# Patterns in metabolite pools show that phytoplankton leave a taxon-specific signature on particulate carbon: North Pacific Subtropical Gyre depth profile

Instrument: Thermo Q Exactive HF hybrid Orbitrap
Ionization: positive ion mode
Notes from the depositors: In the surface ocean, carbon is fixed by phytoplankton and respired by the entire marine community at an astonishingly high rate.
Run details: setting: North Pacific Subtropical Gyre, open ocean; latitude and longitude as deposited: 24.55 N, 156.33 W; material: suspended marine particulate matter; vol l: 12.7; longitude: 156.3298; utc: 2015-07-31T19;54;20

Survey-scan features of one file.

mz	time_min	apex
393.413	0.60	8.0e5
313.929	0.60	7.9e5
260.555	0.60	7.8e5
287.966	0.60	7.7e5
171.008	0.61	7.9e6
163.001	0.61	5.9e6
169.991	0.61	5.1e6
111.040	0.61	4.2e6
141.489	0.61	4.1e6
245.972	0.61	3.8e6
250.473	0.61	3.1e6
159.500	0.61	3.1e6
286.950	0.61	2.5e6
221.971	0.61	2.2e6
230.976	0.61	2.2e6
260.002	0.61	2.1e6
265.487	0.61	2.1e6
252.962	0.61	2.0e6
305.940	0.61	1.9e6
333.444	0.61	1.9e6
385.424	0.61	1.7e6
158.483	0.61	1.6e6
147.992	0.61	1.4e6
386.422	0.61	1.3e6
176.554	0.61	1.1e6
445.393	0.61	9.9e5
164.492	0.61	9.8e5
446.391	0.61	9.4e5
232.449	0.61	8.4e5
333.603	0.61	8.3e5
367.400	0.61	8.2e5
263.050	0.61	8.2e5
484.874	0.61	8.1e5
129.981	0.61	8.0e5
364.910	0.61	7.8e5
183.532	0.61	3.9e6
245.990	0.61	1.5e6
184.531	0.61	1.2e6
243.501	0.61	1.1e6
191.521	0.61	1.0e6
178.996	0.61	8.6e5
245.936	0.63	1.6e6
185.115	0.63	1.1e6
390.922	0.63	1.1e6
236.072	0.63	7.7e5
229.958	0.63	4.5e6
164.921	0.63	4.2e6
142.939	0.63	1.8e6
292.785	0.72	8.7e5
490.653	0.72	8.3e5
256.821	0.72	8.4e6
254.824	0.72	6.6e6
138.907	0.72	6.5e6
196.865	0.72	5.3e6
198.862	0.72	5.1e6
314.780	0.72	4.5e6
258.818	0.72	4.5e6
140.904	0.72	4.3e6
382.767	0.72	3.2e6
322.811	0.72	2.9e6
316.777	0.72	2.8e6
312.783	0.72	2.6e6
372.738	0.72	2.4e6
374.735	0.72	2.1e6
302.814	0.72	1.9e6
384.764	0.72	1.9e6
380.770	0.72	1.9e6
370.802	0.72	1.7e6
440.726	0.72	1.7e6
430.697	0.72	1.6e6
200.859	0.72	1.6e6
432.694	0.72	1.5e6
442.723	0.72	1.4e6
244.855	0.72	1.4e6
242.858	0.72	1.4e6
360.773	0.72	1.4e6
428.760	0.72	1.3e6
370.741	0.72	1.3e6
300.817	0.72	1.2e6
498.685	0.72	1.1e6
368.804	0.72	1.1e6
372.799	0.72	1.0e6
362.770	0.72	1.0e6
500.682	0.72	1.0e6
430.758	0.72	1.0e6
438.729	0.72	9.8e5
304.811	0.72	9.6e5
260.815	0.72	8.9e5
488.656	0.72	8.8e5
272.795	0.72	8.7e5
428.700	0.72	8.7e5
318.774	0.72	8.3e5
358.776	0.72	8.0e5
376.733	0.72	7.8e5
486.719	0.72	7.8e5
558.641	0.72	7.8e5
434.691	0.72	7.7e5
156.042	0.73	1.8e7
206.894	0.73	9.2e6
208.891	0.73	5.5e6
